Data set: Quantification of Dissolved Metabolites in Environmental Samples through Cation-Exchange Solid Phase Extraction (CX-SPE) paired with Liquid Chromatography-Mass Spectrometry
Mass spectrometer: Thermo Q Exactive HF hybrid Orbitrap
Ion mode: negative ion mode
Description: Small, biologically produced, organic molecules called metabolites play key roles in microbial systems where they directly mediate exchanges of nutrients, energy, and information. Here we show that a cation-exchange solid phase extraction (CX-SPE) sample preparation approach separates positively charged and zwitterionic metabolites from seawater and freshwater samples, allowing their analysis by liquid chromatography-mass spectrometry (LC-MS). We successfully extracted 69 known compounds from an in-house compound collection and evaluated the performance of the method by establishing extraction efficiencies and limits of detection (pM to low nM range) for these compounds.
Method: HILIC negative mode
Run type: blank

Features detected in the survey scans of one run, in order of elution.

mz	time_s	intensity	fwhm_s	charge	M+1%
142.040	459	4.4e4	13	-	-
193.073	459	4.4e4	19	-	-
68.024	460	4.2e4	4	-	-
152.986	461	2.0e5	9	-	-
210.060	461	1.7e5	27	-	-
94.029	461	1.4e5	17	-	-
227.137	461	5.1e4	32	-	-
228.089	461	4.9e4	11	-	-
393.010	461	4.4e4	242	-	-
114.935	462	2.6e5	9	-	-
122.035	462	1.6e5	6	-	-
93.972	462	5.8e4	18	-	-
137.986	463	2.5e5	8	-	-
61.116	463	1.6e5	16	-	-
90.009	463	1.5e5	8	-	-
123.019	463	6.2e4	13	-	-
133.059	463	5.8e4	16	-	-
152.046	463	5.5e4	10	-	-
84.027	463	4.8e4	27	-	-
158.072	463	4.4e4	23	-	-
79.956	463	2.6e5	12	-	-
216.089	463	7.4e4	9	-	-
194.013	463	5.2e4	9	-	-
61.027	464	7.0e4	15	-	-
132.029	464	5.8e4	34	-	-
157.012	464	4.8e4	44	-	-
194.973	465	9.0e4	8	-	-
155.984	465	7.5e4	14	-	-
257.940	465	7.0e4	50	-	-
214.080	466	2.6e5	488	-	-
184.001	466	1.1e5	12	-	-
168.992	466	7.3e4	18	-	-
227.057	466	4.5e4	71	-	-
136.051	468	3.2e5	6	-	-
175.062	468	1.9e5	5	-	-
96.056	468	1.3e5	19	-	-
69.008	468	7.6e4	13	-	-
288.059	468	7.1e4	65	-	-
191.057	468	5.7e4	79	-	-
92.032	468	4.7e4	15	-	-
129.030	468	4.5e4	105	-	-
384.080	468	4.5e4	8	-	-
123.970	469	1.5e5	10	-	-
61.017	469	9.0e4	19	-	-
310.131	469	5.8e4	19	-	-
133.065	469	4.1e4	23	-	-
114.935	470	2.9e5	25	-	-
125.899	470	6.9e4	41	-	-
154.025	470	4.2e4	12	-	-
167.053	472	1.6e5	13	-	-
91.021	472	1.3e5	290	-	-
212.132	472	6.9e4	172	-	-
146.045	472	4.8e4	14	-	-
257.240	472	4.7e4	66	-	-
209.934	472	4.5e4	35	-	-
227.131	473	5.4e4	16	-	-
82.960	473	4.1e4	26	-	-
139.998	474	1.4e5	11	-	-
228.070	474	5.1e4	121	-	-
215.010	474	4.3e4	6	-	-
66.009	475	2.0e5	6	-	-
122.035	475	1.9e5	16	-	-
138.067	475	1.3e5	17	-	-
116.024	475	8.9e4	8	-	-
61.004	475	7.6e4	12	-	-
212.018	475	7.6e4	100	-	-
160.497	475	7.5e4	17	-	-
76.987	475	7.3e4	25	-	-
108.019	476	1.2e5	10	-	-
191.094	476	5.8e4	28	-	-
140.046	476	5.1e4	9	-	-
138.030	476	4.3e4	21	-	-
141.001	477	1.6e5	69	-	-
292.892	477	4.7e4	40	-	-
419.187	477	4.3e4	58	-	-
200.057	478	4.8e4	10	-	-
94.997	478	4.7e4	11	-	-
117.045	478	4.1e4	23	-	-
167.053	478	1.6e5	43	-	-
221.082	478	4.8e4	40	-	-
61.996	479	3.2e5	10	-	-
102.019	479	7.9e4	14	-	-
243.088	480	6.0e4	43	-	-
160.018	480	5.8e4	13	-	-
161.035	482	4.2e4	7	-	-
79.956	483	2.5e5	25	-	-
200.986	483	8.8e4	20	-	-
141.961	483	8.2e4	11	-	-
225.089	483	5.3e4	18	-	-
95.060	483	4.6e4	19	-	-
256.029	484	5.4e4	11	-	-
94.963	484	4.5e4	41	-	-
168.058	485	1.7e5	245	-	-
61.017	485	5.3e4	5	-	-
234.922	485	5.2e4	34	-	-
98.955	485	5.0e4	10	-	-
78.966	486	2.0e5	279	-	-
115.076	486	1.5e5	107	-	-
227.129	486	5.7e4	10	-	-
348.870	486	4.7e4	77	-	-
69.008	486	4.6e4	7	-	-
227.997	487	5.6e4	9	-	-
139.975	489	4.2e4	31	-	-
164.002	490	1.3e5	11	-	-
61.017	490	7.5e4	7	-	-
265.149	490	5.1e4	9	-	-
202.991	491	1.6e5	16	2	20
146.965	492	1.1e5	12	-	-
61.004	492	4.3e4	13	-	-
136.936	492	4.3e4	35	-	-
93.045	493	1.6e5	11	-	-
166.014	493	5.8e4	71	-	-
310.903	493	5.5e4	34	-	-
162.030	494	4.6e4	22	-	-
164.082	494	4.3e4	12	-	-
137.035	495	2.8e5	14	-	-
133.051	495	1.8e5	8	-	-
147.067	495	1.3e5	9	-	-
233.924	495	6.2e4	32	-	-
89.014	495	6.0e4	8	-	-
216.089	495	5.9e4	13	-	-
201.113	495	2.3e5	9	-	-
100.052	495	1.0e5	8	-	-
203.093	495	4.9e4	33	-	-
156.056	495	4.3e4	20	-	-
114.935	498	2.4e5	59	-	-
178.815	498	8.4e4	12	-	-
189.983	499	8.6e4	14	-	-
190.002	501	6.0e4	22	-	-
305.013	501	4.4e4	19	-	-
138.019	502	1.6e5	27	-	-
303.887	503	8.7e4	10	-	-
169.849	503	8.6e4	11	-	-
256.879	503	4.8e4	11	-	-
234.042	503	4.1e4	30	-	-
182.825	504	1.9e5	9	-	-
222.765	504	1.3e5	8	-	-
339.201	504	1.2e5	10	-	-
224.763	504	1.1e5	9	-	-
61.027	504	6.3e4	21	-	-
167.851	504	5.9e4	11	-	-
176.817	504	5.5e4	13	-	-
257.240	504	4.6e4	29	-	-
420.171	504	4.4e4	7	-	-
330.862	505	2.5e5	11	1	18
255.882	505	8.8e4	7	-	-
184.823	505	8.2e4	8	-	-
303.682	505	5.5e4	7	-	-
332.860	506	2.8e5	11	-	-
65.997	506	1.5e5	8	-	-
122.035	506	1.4e5	7	-	-
292.005	506	1.2e5	12	-	-
90.009	506	1.1e5	7	-	-
253.884	506	8.4e4	11	-	-
166.957	506	8.3e4	39	-	-
133.059	506	6.6e4	6	-	-
257.734	506	6.0e4	9	-	-
301.684	506	5.6e4	6	-	-
239.106	506	5.0e4	7	-	-
227.124	506	4.9e4	9	-	-
84.019	506	4.7e4	11	-	-
152.046	506	4.6e4	5	-	-
138.019	507	1.7e5	13	-	-
290.007	507	1.4e5	13	-	-
165.894	507	1.0e5	12	-	-
163.896	507	9.7e4	13	-	-
180.827	507	9.1e4	9	-	-
301.889	507	7.8e4	14	-	-
188.093	508	4.5e4	23	-	-
312.852	508	4.3e4	8	-	-
67.029	509	5.6e4	30	-	-
152.035	510	5.6e4	30	-	-
116.071	510	4.2e4	16	-	-
330.993	511	1.2e5	16	-	-
141.001	512	1.3e5	106	-	-
61.036	512	7.6e4	32	-	-
185.012	512	5.5e4	8	-	-
212.016	512	5.0e4	8	-	-
158.072	514	5.2e4	7	-	-
164.992	514	4.8e4	7	-	-
215.010	514	4.1e4	24	-	-
175.986	516	7.1e4	18	-	-
69.008	517	5.5e4	29	-	-
118.050	518	5.1e4	25	-	-
136.936	518	4.5e4	50	-	-
174.067	520	4.7e4	10	-	-
366.036	520	4.5e4	14	-	-
152.002	521	2.4e5	12	-	-
151.025	521	6.9e4	12	-	-
292.892	521	5.0e4	19	-	-
179.997	522	4.7e4	18	-	-
195.051	525	3.0e5	26	1	8
155.946	525	1.7e5	48	-	-
209.934	525	5.4e4	7	-	-
227.119	525	4.6e4	29	-	-
161.060	525	4.2e4	13	-	-
61.001	526	2.0e5	7	-	-
194.906	526	1.0e5	50	-	-
116.034	527	1.3e5	12	-	-
188.939	527	9.4e4	68	-	-
200.986	527	7.8e4	13	-	-
183.992	527	5.9e4	12	-	-
260.052	527	4.6e4	5	-	-
163.076	527	4.5e4	16	-	-
152.020	528	2.8e5	11	2	17
207.066	528	1.1e5	14	-	-
305.050	528	9.7e4	11	-	-
310.903	528	6.8e4	45	-	-
61.027	528	5.6e4	31	-	-
79.956	531	3.3e5	58	-	-
138.067	531	3.3e5	5	-	-
185.083	531	3.3e5	4	-	-
184.062	531	3.3e5	5	-	-
133.040	531	3.0e5	3	-	-
160.051	531	3.0e5	4	-	-
201.078	531	3.0e5	5	-	-
190.073	531	2.9e5	3	-	-
178.062	531	2.8e5	4	-	-
148.952	531	2.6e5	7	-	-
228.089	531	2.6e5	6	-	-
151.062	531	2.6e5	4	-	-
174.078	531	2.4e5	4	-	-
191.094	531	2.3e5	4	-	-
116.024	531	2.3e5	4	-	-
96.056	531	2.3e5	5	-	-
122.967	531	2.2e5	122	-	-
183.067	531	2.2e5	7	-	-
137.035	531	2.1e5	5	-	-
210.079	531	2.1e5	4	-	-
146.035	531	2.0e5	5	-	-
161.083	531	2.0e5	4	-	-
272.019	531	2.0e5	96	-	-
174.067	531	2.0e5	8	-	-
239.106	531	2.0e5	4	-	-
203.094	531	1.9e5	7	-	-
149.083	531	1.9e5	3	-	-
162.078	531	1.9e5	7	-	-
204.089	531	1.9e5	6	-	-
135.056	531	1.9e5	5	-	-
156.056	531	1.8e5	6	-	-
193.073	531	1.8e5	3	-	-
165.078	531	1.8e5	6	-	-
355.099	531	1.7e5	46	-	-
113.035	531	1.7e5	5	-	-
110.071	531	1.7e5	5	-	-
152.046	531	1.6e5	3	-	-
167.053	531	1.5e5	33	-	-
78.918	531	1.5e5	3	-	-
237.090	531	1.5e5	6	-	-
114.019	531	1.5e5	5	-	-
139.051	531	1.5e5	6	-	-
188.094	531	1.5e5	6	-	-
188.057	531	1.4e5	7	-	-
89.013	531	1.4e5	10	-	-
140.046	531	1.3e5	5	-	-
172.991	531	1.3e5	7	-	-
164.046	531	1.3e5	7	-	-
96.008	531	1.3e5	5	-	-
154.061	531	1.2e5	6	-	-
226.109	531	1.2e5	6	-	-
143.035	531	1.2e5	4	-	-
224.094	531	1.2e5	5	-	-
217.073	531	1.1e5	7	-	-
119.061	531	1.1e5	5	-	-
242.105	531	1.1e5	7	-	-
184.007	531	1.1e5	5	-	-
135.030	531	1.1e5	5	-	-
102.055	531	1.1e5	80	-	-
215.093	531	1.1e5	4	-	-
155.036	531	1.1e5	6	-	-
141.066	531	1.1e5	6	-	-
137.046	531	1.0e5	4	-	-
210.041	531	9.9e4	5	-	-
95.060	531	9.4e4	7	-	-
87.019	531	9.3e4	7	-	-
228.070	531	9.2e4	6	-	-
117.019	531	9.2e4	7	-	-
178.054	531	8.9e4	7	-	-
63.991	531	8.2e4	7	-	-
203.057	531	7.6e4	6	-	-
162.030	531	7.5e4	10	-	-
185.046	531	7.3e4	8	-	-
168.030	531	7.1e4	6	-	-
234.042	531	6.7e4	13	-	-
115.050	531	6.2e4	7	-	-
226.010	531	6.2e4	13	-	-
228.932	531	6.2e4	41	-	-
229.072	531	5.8e4	31	-	-
100.960	531	5.0e4	18	-	-
170.082	531	4.8e4	32	-	-
193.050	531	4.3e4	12	-	-
421.170	531	4.3e4	12	-	-
124.051	532	3.3e5	4	-	-
108.056	532	3.1e5	4	-	-
187.062	532	2.9e5	4	-	-
161.046	532	2.8e5	4	-	-
250.037	532	2.6e5	240	-	-
93.008	532	2.5e5	4	-	-
97.040	532	2.4e5	5	-	-
134.072	532	2.4e5	4	-	-
111.019	532	2.3e5	8	-	-
173.046	532	2.3e5	5	-	-
84.019	532	2.0e5	4	-	-
80.916	532	1.8e5	5	-	-
65.997	532	1.7e5	12	-	-
67.029	532	1.7e5	4	-	-
104.024	532	1.6e5	4	-	-
125.035	532	1.6e5	5	-	-
72.992	532	1.6e5	5	-	-
94.029	532	1.5e5	5	-	-
164.082	532	1.5e5	5	-	-
127.050	532	1.5e5	6	-	-
94.004	532	1.4e5	4	-	-
191.057	532	1.3e5	4	-	-
146.965	532	1.2e5	44	-	-
112.040	532	1.1e5	6	-	-
69.008	532	1.1e5	5	-	-
99.055	532	1.0e5	5	-	-
98.035	532	1.0e5	5	-	-
138.030	532	1.0e5	4	-	-
152.082	532	9.6e4	3	-	-
110.024	532	9.4e4	6	-	-
115.003	532	8.3e4	9	-	-
199.098	532	7.7e4	6	-	-
123.019	532	7.6e4	7	-	-
112.014	532	7.3e4	7	-	-
141.030	532	6.0e4	7	-	-
100.003	532	5.9e4	6	-	-
348.870	532	5.8e4	28	-	-
153.030	532	5.1e4	5	-	-
227.115	533	5.6e4	15	-	-
221.046	533	4.7e4	14	-	-
105.018	534	1.2e5	7	-	-
313.932	534	6.3e4	49	-	-
224.020	534	6.0e4	13	-	-
138.989	535	1.3e5	10	-	-
217.108	535	1.1e5	9	-	-
139.982	536	2.3e5	10	-	-
120.959	536	2.3e5	11	-	-
222.964	536	5.3e4	8	-	-
159.968	538	6.0e4	8	-	-
61.005	538	4.7e4	37	-	-
102.055	539	1.1e5	90	-	-
61.027	539	6.4e4	16	-	-
139.990	539	4.2e4	8	-	-
61.996	540	2.8e5	7	-	-
238.128	540	4.6e4	20	-	-
269.046	541	5.2e4	8	-	-
124.001	541	4.4e4	49	-	-
61.017	542	8.5e4	27	-	-
102.019	542	4.9e4	9	-	-
123.970	543	5.7e4	12	-	-
377.984	543	4.8e4	17	-	-
149.045	544	2.5e5	12	-	-
174.954	544	2.3e5	50	-	-
61.116	544	1.7e5	11	-	-
174.962	544	5.7e4	51	-	-
94.997	544	5.5e4	130	-	-
227.110	544	4.6e4	4	-	-
292.892	545	5.3e4	21	-	-
61.002	546	1.5e5	7	-	-
127.076	546	1.4e5	11	-	-
162.960	546	9.0e4	93	-	-
166.014	546	4.4e4	5	-	-
82.960	548	4.2e4	19	-	-
132.029	549	9.4e4	22	-	-
312.012	549	9.2e4	98	-	-
194.940	549	8.2e4	67	-	-
230.013	549	4.4e4	13	-	-
84.027	549	4.3e4	9	-	-
176.997	550	2.2e5	8	-	-
156.944	550	8.1e4	48	-	-
69.008	550	6.2e4	8	-	-
76.987	550	4.6e4	5	-	-
230.105	551	4.4e4	7	-	-
61.996	552	3.0e5	9	-	-
212.133	553	6.4e4	32	-	-
167.053	554	1.0e5	15	-	-
165.030	554	4.2e4	14	-	-
346.872	555	8.2e4	57	-	-
366.887	555	4.3e4	11	-	-
364.890	555	9.6e4	9	-	-
61.017	555	6.3e4	29	-	-
93.044	556	2.5e5	8	-	-
287.912	556	1.4e5	18	-	-
146.024	556	7.1e4	126	-	-
157.025	556	6.2e4	10	-	-
125.096	556	4.7e4	15	-	-
135.029	557	1.1e5	12	-	-
270.899	557	4.3e4	15	-	-
289.909	558	7.4e4	18	-	-
224.013	559	2.3e5	17	-	-
76.958	559	8.5e4	12	-	-
95.984	559	4.1e4	10	-	-
167.836	560	3.3e5	12	-	-
177.981	560	8.1e4	8	-	-
215.056	560	7.8e4	12	-	-
135.894	560	5.3e4	8	-	-
191.019	560	4.1e4	7	-	-
140.071	561	2.8e5	33	-	-
